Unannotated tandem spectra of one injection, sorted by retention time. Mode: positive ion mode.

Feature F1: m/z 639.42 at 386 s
111.04;6
156.98;5
188.07;8
213.11;7
232.89;5
287.14;6
360.80;5
362.82;6
365.07;6
373.86;5
374.85;6
391.19;5
393.21;5
398.21;5
455.12;5
506.29;5
508.81;6
513.27;5
514.85;5
529.80;6
546.81;5
553.30;5
559.80;5
567.31;6
574.91;6
576.70;6
639.41;100

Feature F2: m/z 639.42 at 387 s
135.05;4
155.07;6
184.10;5
200.10;4
226.95;5
271.16;5
283.80;4
301.18;7
303.14;5
362.19;6
375.20;6
403.26;4
437.18;6
458.85;4
538.78;5
553.37;5
576.93;6
596.81;5
639.17;5
639.34;4
639.41;100
639.56;3
639.77;3

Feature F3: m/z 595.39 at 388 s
107.97;4
135.05;4
171.06;5
226.96;5
243.12;4
251.15;5
262.10;5
277.18;5
290.89;5
319.22;6
330.90;4
331.17;4
370.88;5
380.86;4
427.15;4
505.35;5
509.28;7
542.28;4
552.95;4
558.79;4
593.16;5
595.38;100
595.51;5

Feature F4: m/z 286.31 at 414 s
107.97;7
130.56;7
218.91;6
220.93;8
234.38;8
243.24;6
268.30;6
284.18;7
284.29;12
284.32;8
286.31;100

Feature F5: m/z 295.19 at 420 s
91.98;5
137.06;7
151.60;5
158.96;5
160.13;5
165.48;6
171.42;6
179.13;6
181.08;5
183.06;12
184.07;5
199.06;6
225.26;4
226.95;5
232.62;5
232.85;5
254.43;5
257.16;5
260.49;5
275.26;6
281.47;6
293.10;6
293.17;4
293.21;5
295.19;100

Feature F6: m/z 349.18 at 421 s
96.37;8
139.00;6
189.38;10
235.13;5
239.09;8
263.11;7
269.11;14
286.11;6
315.80;6
349.12;7
349.18;100
349.30;12

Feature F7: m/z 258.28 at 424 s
67.98;6
97.02;5
119.08;6
123.08;8
123.11;6
131.10;6
132.95;7
133.10;6
161.14;8
164.11;7
165.16;5
166.17;6
180.98;12
181.55;7
187.06;6
188.12;5
189.16;17
190.16;8
191.18;8
197.02;7
201.01;6
207.18;7
208.08;8
215.37;8
218.94;6
228.61;6
234.94;11
239.24;6
240.27;6
257.95;7
258.28;100
258.68;6

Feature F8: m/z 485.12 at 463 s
210.11;8
240.92;7
345.90;7
346.92;7
360.92;7
371.17;7
402.14;10
419.38;9
436.18;8
442.21;7
446.88;7
481.79;10
481.82;8
483.33;7
485.11;100
485.17;6
485.29;9

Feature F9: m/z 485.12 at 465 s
152.95;7
159.96;6
174.10;6
204.88;5
333.72;6
350.90;7
371.87;6
418.03;5
422.82;5
441.34;5
451.87;7
482.30;5
482.82;5
485.11;100
485.29;5

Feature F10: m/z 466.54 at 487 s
135.05;7
140.07;7
141.96;7
262.92;7
275.90;7
286.99;7
299.06;12
306.63;9
353.27;7
355.26;6
380.22;7
382.89;11
464.31;6
464.52;6
466.30;7
466.53;100

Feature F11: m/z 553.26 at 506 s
281.89;8
301.18;7
327.21;12
334.86;7
338.86;8
346.87;7
360.77;7
419.18;12
420.20;6
421.20;9
435.90;8
536.52;8
541.73;8
551.38;7
553.12;8
553.26;100

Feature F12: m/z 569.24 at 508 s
226.95;21
227.03;6
235.13;5
285.24;6
302.15;6
362.92;8
363.94;6
364.95;7
430.91;4
506.85;6
566.26;5
567.30;5
568.87;5
569.23;100
569.31;7
569.35;5

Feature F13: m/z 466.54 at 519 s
123.11;4
158.97;4
243.95;3
257.65;3
282.81;5
354.27;6
362.93;3
390.84;3
430.77;4
431.87;3
463.30;3
466.25;3
466.53;100
466.64;4

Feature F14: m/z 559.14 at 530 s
107.97;2
158.96;3
175.08;3
216.93;3
220.93;2
244.10;3
255.27;3
262.89;3
288.92;5
292.17;3
292.26;5
301.17;2
301.22;5
302.21;2
352.89;3
356.90;2
356.94;3
359.25;2
424.89;3
458.51;3
496.86;4
507.61;2
512.86;2
518.39;3
524.01;3
534.84;3
553.37;3
556.68;3
557.41;2
559.13;100
559.39;8

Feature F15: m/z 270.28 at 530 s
121.04;6
123.90;8
196.56;8
224.65;7
228.22;7
230.22;7
251.12;6
252.15;6
270.28;100

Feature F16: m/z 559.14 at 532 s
158.97;3
220.94;3
226.96;4
284.05;4
285.15;6
288.93;5
291.16;4
292.26;6
301.21;7
302.21;4
303.21;3
319.22;4
342.96;5
343.71;4
354.89;3
394.90;3
515.78;4
557.12;3
559.13;100
559.38;9
559.43;4

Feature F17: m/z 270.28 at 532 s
158.96;7
160.92;5
174.66;6
177.15;7
221.85;5
270.28;100
270.33;6

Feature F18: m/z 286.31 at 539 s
144.10;5
173.15;5
174.10;5
218.12;5
220.94;6
244.15;5
263.89;4
284.17;6
284.29;12
284.33;5
286.31;100

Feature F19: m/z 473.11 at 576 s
116.05;11
128.14;5
139.07;6
146.06;6
153.08;6
172.11;29
173.11;4
174.11;14
208.08;6
216.67;5
226.95;10
231.93;6
268.02;6
270.03;8
284.02;6
286.03;6
312.89;6
336.93;5
342.26;6
357.06;5
451.62;6
451.95;6
469.80;7
470.38;6
471.01;6
471.10;100
471.32;18
473.10;93
473.27;6
473.34;11

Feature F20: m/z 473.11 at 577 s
116.05;23
128.15;9
128.17;7
172.11;28
173.12;5
257.04;6
268.02;7
269.03;5
270.02;11
288.03;9
336.93;7
398.87;6
405.37;6
432.35;8
457.65;7
469.18;6
471.05;6
471.10;100
471.32;19
473.10;60
473.33;5

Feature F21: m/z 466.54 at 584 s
51.50;2
135.05;2
158.96;2
171.14;2
201.16;2
214.25;3
224.01;2
226.95;2
240.27;1
242.28;3
249.15;2
270.33;2
310.75;2
325.07;2
330.91;2
342.81;1
361.33;2
362.69;2
362.79;2
399.22;2
423.28;2
463.15;1
463.52;1
464.29;2
466.39;1
466.53;100
466.64;1
466.80;2

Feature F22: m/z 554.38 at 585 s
132.96;7
133.08;6
158.96;6
188.10;6
216.92;6
243.18;6
363.92;7
363.94;7
417.24;12
457.32;6
506.11;7
509.55;6
520.31;6
532.27;7
543.38;6
543.88;6
547.09;10
550.12;9
551.11;5
551.88;6
552.34;5
552.38;7
554.18;5
554.37;100
554.60;6
554.77;7

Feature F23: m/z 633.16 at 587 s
82.57;4
97.06;2
158.96;10
226.95;16
278.14;2
294.94;4
337.92;3
362.93;10
364.94;3
374.11;3
380.14;3
422.38;3
430.91;14
431.92;3
434.87;2
498.89;4
499.90;3
538.02;3
541.43;3
566.37;2
566.89;2
598.39;3
598.88;2
599.89;2
622.67;2
625.89;2
629.35;2
630.49;2
631.44;3
633.02;4
633.08;2
633.15;100
633.41;7
633.55;3

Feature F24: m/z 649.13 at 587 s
158.96;9
163.12;8
226.95;20
264.14;8
308.84;7
331.89;9
333.24;7
341.79;9
362.92;7
374.88;7
410.47;7
424.90;7
430.92;8
442.89;10
449.85;8
461.47;8
612.80;10
645.54;10
647.44;9
649.12;100
649.43;5

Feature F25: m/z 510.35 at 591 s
90.97;6
158.96;7
168.11;10
188.09;10
212.14;9
217.96;6
254.14;7
254.29;8
260.89;7
289.16;7
329.23;9
351.20;9
375.90;6
378.89;7
397.24;7
411.55;6
415.27;6
453.77;6
455.79;7
465.23;7
471.10;5
471.65;6
475.80;6
487.71;8
493.22;7
493.55;6
494.99;8
499.84;8
507.86;8
508.30;7
508.54;10
508.59;11
508.69;7
510.34;100
510.52;9
510.56;11

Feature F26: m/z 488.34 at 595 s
177.11;4
216.94;5
238.92;5
252.87;4
263.41;5
278.09;4
292.74;4
333.35;5
362.92;5
401.28;5
428.90;6
441.27;10
460.29;7
485.34;9
485.38;4
486.34;8
486.50;7
486.64;6
488.33;100
488.50;6

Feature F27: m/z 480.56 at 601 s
122.49;7
242.28;6
294.96;6
359.27;8
410.33;8
418.26;8
441.30;9
444.31;9
449.37;6
455.92;9
477.31;10
477.35;10
477.50;8
478.52;7
480.55;100

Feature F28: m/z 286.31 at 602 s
122.05;5
127.18;5
135.05;6
202.87;5
215.88;4
233.63;5
243.42;6
261.15;4
268.30;4
273.91;5
284.24;5
284.30;20
284.33;7
286.31;100

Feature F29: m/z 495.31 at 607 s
133.07;7
158.96;10
188.11;7
224.92;5
226.95;30
252.87;6
255.24;5
270.22;7
288.94;6
294.95;9
300.31;4
302.82;5
362.93;9
367.77;7
424.95;5
430.93;6
446.83;5
492.54;8
492.69;4
493.22;5
493.55;5
495.30;100
495.38;4
495.52;4

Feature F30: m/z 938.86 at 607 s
96.05;5
158.96;6
201.13;7
226.95;26
387.19;6
392.76;5
430.91;4
466.53;100
466.59;12
467.47;6
467.54;26
468.54;6
498.90;4
553.81;6
571.39;6
585.10;6
586.85;7
634.87;6
642.38;5
713.60;7
714.62;6
731.88;6
770.82;6
793.80;7
835.29;7
838.84;5
860.73;7
897.99;4
931.25;7
935.57;6
936.64;5
938.85;6

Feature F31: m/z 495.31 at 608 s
55.60;1
141.79;1
158.96;2
184.89;1
215.79;1
225.77;1
226.95;12
288.91;1
293.91;1
362.93;4
363.43;1
383.72;1
388.85;1
425.29;1
426.93;1
430.90;1
435.87;1
445.05;1
447.79;1
461.36;1
465.38;1
468.22;1
479.38;1
479.50;1
487.10;1
489.50;1
492.55;2
492.89;1
493.18;2
493.55;2
495.22;2
495.30;100
495.48;1
495.57;2
495.68;1

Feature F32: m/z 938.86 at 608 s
158.96;6
189.07;7
226.95;15
228.96;6
242.93;7
256.96;5
264.92;6
294.94;6
301.18;5
362.92;5
364.52;5
376.22;6
422.43;6
430.91;10
437.16;5
459.59;7
466.53;100
466.62;6
467.53;43
468.55;10
469.54;5
495.31;5
496.33;7
498.90;7
566.90;6
634.86;5
738.90;6
770.84;8
797.28;6
823.27;6
850.73;5
893.48;5
898.33;6
906.82;5
938.83;11

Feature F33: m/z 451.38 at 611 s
240.62;11
381.30;7
400.29;8
437.05;8
451.10;9
451.37;100

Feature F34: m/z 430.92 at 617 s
58.25;8
113.09;7
125.82;10
140.62;7
157.54;7
158.97;21
184.89;8
226.95;100
227.03;7
227.95;8
228.95;13
252.88;6
295.95;9
311.29;10
320.31;7
320.85;9
353.27;7
362.93;12
399.27;7
428.29;7
428.34;10
429.32;7
429.41;7
431.22;7

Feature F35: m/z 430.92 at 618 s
122.06;8
158.96;17
184.89;9
196.88;5
226.95;100
239.23;8
252.88;6
290.00;9
294.94;4
362.93;7
365.02;6
390.81;4
393.37;8
405.00;8
426.89;5
428.23;7
428.30;7
431.19;5
431.24;7
431.27;11

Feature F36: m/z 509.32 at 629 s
83.40;7
184.89;9
221.11;7
226.95;15
306.90;12
324.90;7
335.81;9
336.86;7
371.15;5
381.79;7
475.32;7
488.50;7
489.79;7
490.52;7
492.54;8
507.31;10
509.31;100
509.40;7
509.57;14

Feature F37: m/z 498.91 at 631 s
158.96;19
161.08;10
184.89;8
226.95;100
252.88;8
294.93;10
306.89;9
320.85;6
324.18;9
328.20;8
362.93;21
362.97;7
366.91;7
388.85;6
401.27;7
430.92;5
435.37;9
456.16;7
465.26;7
479.33;8
495.52;6
495.57;7
496.31;8
498.90;7
499.28;8

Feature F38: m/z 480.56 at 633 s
226.95;2
226.97;3
242.29;2
257.31;2
270.32;2
271.32;2
280.97;2
312.88;2
319.72;2
322.86;2
330.86;2
414.28;2
445.81;2
477.39;2
478.37;2
479.05;2
480.40;2
480.44;2
480.48;2
480.55;100

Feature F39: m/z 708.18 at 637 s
90.98;13
158.96;11
226.95;40
227.06;11
227.95;10
230.93;12
231.09;14
235.14;16
280.31;11
296.86;9
298.98;9
301.17;9
303.90;11
336.92;12
355.07;9
362.84;10
371.15;11
374.11;11
437.14;35
438.53;15
441.28;13
465.22;9
466.54;11
467.53;11
469.54;10
485.70;10
505.41;9
508.86;9
566.89;11
606.38;16
639.42;13
642.77;10
705.19;12
705.46;16
705.82;10
708.17;100

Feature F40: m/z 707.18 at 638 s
57.43;2
158.96;3
197.97;2
224.08;2
226.95;5
227.10;2
230.02;3
243.94;2
264.92;2
289.14;2
355.07;2
357.24;2
358.83;2
362.93;5
366.94;2
371.10;2
422.88;2
430.91;6
432.92;2
466.53;2
499.91;2
550.72;2
552.91;2
567.90;2
575.28;2
586.79;2
596.36;3
612.79;3
634.90;3
654.09;2
705.24;2
705.47;4
705.63;2
706.92;2
707.17;100
707.49;4

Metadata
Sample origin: Cyanobacteria
Mass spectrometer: maXis
Preparation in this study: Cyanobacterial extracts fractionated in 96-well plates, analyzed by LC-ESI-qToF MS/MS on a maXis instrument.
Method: LC-ESI-qToF MS/MS, maXis
Study: Cyanobacteria
Repository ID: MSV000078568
